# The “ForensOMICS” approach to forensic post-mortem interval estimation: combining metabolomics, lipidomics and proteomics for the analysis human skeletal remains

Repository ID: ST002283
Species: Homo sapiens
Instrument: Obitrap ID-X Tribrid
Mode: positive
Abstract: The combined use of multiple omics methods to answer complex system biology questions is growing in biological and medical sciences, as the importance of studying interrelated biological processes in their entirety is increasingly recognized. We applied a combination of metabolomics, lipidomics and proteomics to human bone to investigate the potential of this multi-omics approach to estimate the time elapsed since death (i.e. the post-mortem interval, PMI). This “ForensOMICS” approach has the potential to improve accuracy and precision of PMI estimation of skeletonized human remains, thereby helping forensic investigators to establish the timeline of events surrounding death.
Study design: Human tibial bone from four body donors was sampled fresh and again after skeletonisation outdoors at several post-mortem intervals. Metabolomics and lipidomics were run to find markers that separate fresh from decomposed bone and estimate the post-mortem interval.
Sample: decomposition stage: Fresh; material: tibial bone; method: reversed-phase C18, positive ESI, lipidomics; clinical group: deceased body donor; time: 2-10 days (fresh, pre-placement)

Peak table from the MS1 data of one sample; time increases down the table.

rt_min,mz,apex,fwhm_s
3.27,643.4066,1.0e6,3
3.27,1022.7838,1.0e6,7
3.27,680.5099,9.9e5,10
3.27,828.6185,9.8e5,7
3.27,466.4110,9.8e5,5
3.27,665.4200,9.5e5,3
3.27,968.1671,9.5e5,3
3.27,817.5793,9.1e5,4
3.27,754.5457,9.0e5,6
3.27,1015.7047,8.8e5,7
3.27,513.4194,8.8e5,8
3.27,378.3589,8.7e5,3
3.27,775.9868,8.3e5,2
3.27,819.5114,8.2e5,3
3.27,413.3247,8.1e5,4
3.27,640.5143,7.8e5,6
3.27,557.4451,7.8e5,3
3.27,629.4712,7.4e5,3
3.27,685.5430,7.4e5,3
3.27,584.4368,7.3e5,6
3.27,501.3562,7.0e5,3
3.27,656.5083,6.6e5,7
3.27,647.4873,6.5e5,12
3.27,749.5415,6.4e5,5
3.27,439.3832,6.4e5,3
3.27,624.9571,6.2e5,3
3.27,784.5923,5.8e5,4
3.27,364.3430,5.7e5,7
3.27,848.5912,5.6e5,5
3.27,852.6577,5.4e5,3
3.31,672.5030,6.0e5,7
3.32,688.4993,1.9e6,4
3.32,688.5713,1.8e6,12
3.32,1041.7249,1.4e6,3
3.32,1184.8443,1.3e6,3
3.32,661.5450,1.3e6,11
3.32,731.4601,1.1e6,6
3.32,716.5262,1.0e6,7
3.32,1020.7685,1.0e6,3
3.32,542.4421,1.0e6,8
3.32,715.5917,9.9e5,16
3.32,717.5280,9.5e5,3
3.32,864.6560,9.4e5,4
3.32,651.1218,8.8e5,2
3.32,775.4857,8.5e5,2
3.32,983.7161,8.5e5,8
3.32,995.7572,8.2e5,6
3.32,990.7232,8.0e5,4
3.32,698.5914,8.0e5,12
3.32,849.6039,7.9e5,4
3.32,966.7206,7.2e5,7
3.32,708.5416,7.0e5,6
3.32,742.5467,6.3e5,9
3.32,628.4636,5.9e5,2
3.32,514.4113,5.8e5,8
3.32,1006.7888,5.8e5,5
3.32,870.6668,5.6e5,10
3.32,691.4757,5.5e5,6
3.32,581.7036,5.4e5,5
3.33,714.5516,9.4e5,7
3.37,660.5416,2.1e6,12
3.37,568.4791,7.0e5,6
3.37,463.3795,5.4e5,7
3.38,714.5154,1.3e6,6
3.38,467.3743,5.9e5,9
3.39,507.3666,7.5e5,10
3.41,502.4113,7.8e5,11
3.43,714.5882,2.4e6,14
3.43,530.4421,1.9e6,11
3.43,483.8792,1.5e6,7
3.43,633.5096,5.8e5,9
3.45,533.3820,9.2e5,11
3.47,483.3774,2.6e6,7
3.47,534.3866,1.0e6,7
3.49,1124.8251,2.0e6,3
3.49,1080.7992,1.9e6,2
3.49,1168.8510,1.9e6,2
3.49,684.5412,1.7e6,11
3.49,528.4267,1.6e6,8
3.49,1052.7670,1.5e6,2
3.49,1140.8198,1.1e6,3
3.49,965.7171,9.4e5,3
3.49,842.6346,9.2e5,7
3.49,686.5206,9.2e5,14
3.49,713.5758,7.5e5,6
3.49,524.4527,7.2e5,6
3.49,493.3896,6.8e5,8
3.49,672.4921,6.5e5,7
3.49,684.5048,6.2e5,9
3.49,1004.7755,6.2e5,6
3.49,953.6724,5.9e5,6
3.50,712.5367,6.2e5,9
3.53,702.2141,1.6e6,7
3.53,730.2453,7.3e5,7
3.55,461.3642,7.4e5,9
3.58,567.3621,5.8e5,3
3.58,510.4372,5.3e5,4
3.59,792.5635,2.4e6,3
3.59,857.5997,1.9e6,3
3.59,1080.7982,1.6e6,3
3.59,836.5896,1.5e6,5
3.59,712.5082,1.5e6,3
3.59,879.6121,1.4e6,3
3.59,814.5762,1.3e6,2
3.59,822.0725,1.3e6,3
3.59,901.6258,1.3e6,3
3.59,673.5037,1.1e6,8
3.59,884.6814,1.1e6,6
3.59,592.7544,1.1e6,11
3.59,602.4435,1.1e6,3
3.59,642.5303,1.1e6,4
3.59,607.4298,1.1e6,3
3.59,844.0847,1.0e6,3
3.59,378.3590,8.8e5,3
3.59,422.3849,8.1e5,3
3.59,731.4595,7.6e5,4
3.59,571.4610,7.6e5,3
3.59,744.5836,7.1e5,3
3.59,861.6066,7.0e5,6
3.59,466.4110,6.9e5,3
3.59,672.5400,6.9e5,3
3.59,753.4724,6.8e5,3
3.59,877.6634,6.8e5,3
3.59,677.4604,6.6e5,3
3.59,793.0650,6.5e5,3
3.59,735.0231,6.5e5,3
3.59,651.4562,6.4e5,4
3.59,828.6565,6.2e5,4
3.59,480.4265,6.0e5,5
3.59,815.0780,5.9e5,2
3.59,1141.8221,5.7e5,3
3.59,945.6521,5.6e5,3
3.59,666.4660,5.6e5,3
3.60,700.5356,1.9e6,8
3.60,672.5040,1.4e6,8
3.60,665.4198,6.8e5,4
3.60,728.5914,6.2e5,3
3.60,552.4269,6.2e5,4
3.60,772.5490,6.0e5,7
3.60,641.7779,5.7e5,5
3.60,564.3592,5.4e5,3
3.63,523.0018,7.3e5,2
3.67,539.3846,8.6e5,11
3.67,524.7092,7.7e5,3
3.67,698.5565,6.7e5,8
3.67,728.5917,5.3e5,3
3.68,948.7180,2.2e6,2
3.68,1036.7705,2.1e6,3
3.68,1080.7976,1.6e6,3
3.68,1168.8493,1.5e6,3
3.68,920.6863,1.5e6,3
3.68,1124.8236,1.4e6,3
3.68,1052.7651,1.4e6,2
3.68,726.5529,1.3e6,10
3.68,1096.7925,1.2e6,2
3.68,964.7122,1.2e6,3
3.68,876.6605,1.1e6,3
3.68,923.6381,1.1e6,2
3.68,1140.8189,1.1e6,3
3.68,1184.8449,1.0e6,2
3.68,622.1052,1.0e6,4
3.68,636.7808,8.1e5,3
3.68,666.1317,7.9e5,3
3.68,615.4875,7.7e5,3
3.68,659.5137,7.7e5,5
3.68,878.6377,7.5e5,3
3.68,422.3849,7.3e5,3
3.68,710.5565,6.9e5,3
3.68,776.5729,6.7e5,5
3.68,775.4846,5.4e5,3
3.73,436.3428,9.6e5,3
3.73,375.3480,9.2e5,8
3.73,420.4056,6.5e5,6
3.76,694.5620,1.6e6,5
3.76,962.6730,6.2e5,5
3.77,646.4715,2.6e6,6
3.77,880.1143,2.4e6,2
3.77,698.5205,2.3e6,5
3.77,861.6051,2.2e6,9
3.77,812.6239,2.1e6,10
3.77,996.7692,2.0e6,10
3.77,1168.8498,1.9e6,2
3.77,640.5148,1.7e6,6
3.77,834.6132,1.6e6,9
3.77,703.4754,1.4e6,5
3.77,997.6959,1.3e6,9
3.77,902.1269,1.3e6,9
3.77,934.6401,1.3e6,4
3.77,987.7497,1.3e6,7
3.77,1009.7378,1.3e6,9
3.77,665.4967,1.3e6,9
3.77,949.7203,1.3e6,10
3.77,857.6537,1.3e6,9
3.77,989.6869,1.2e6,9
3.77,818.5840,1.2e6,9
3.77,643.4547,1.2e6,8
3.77,774.5639,1.2e6,7
3.77,882.6656,1.2e6,15
3.77,965.7126,1.1e6,9
3.77,831.5959,1.1e6,8
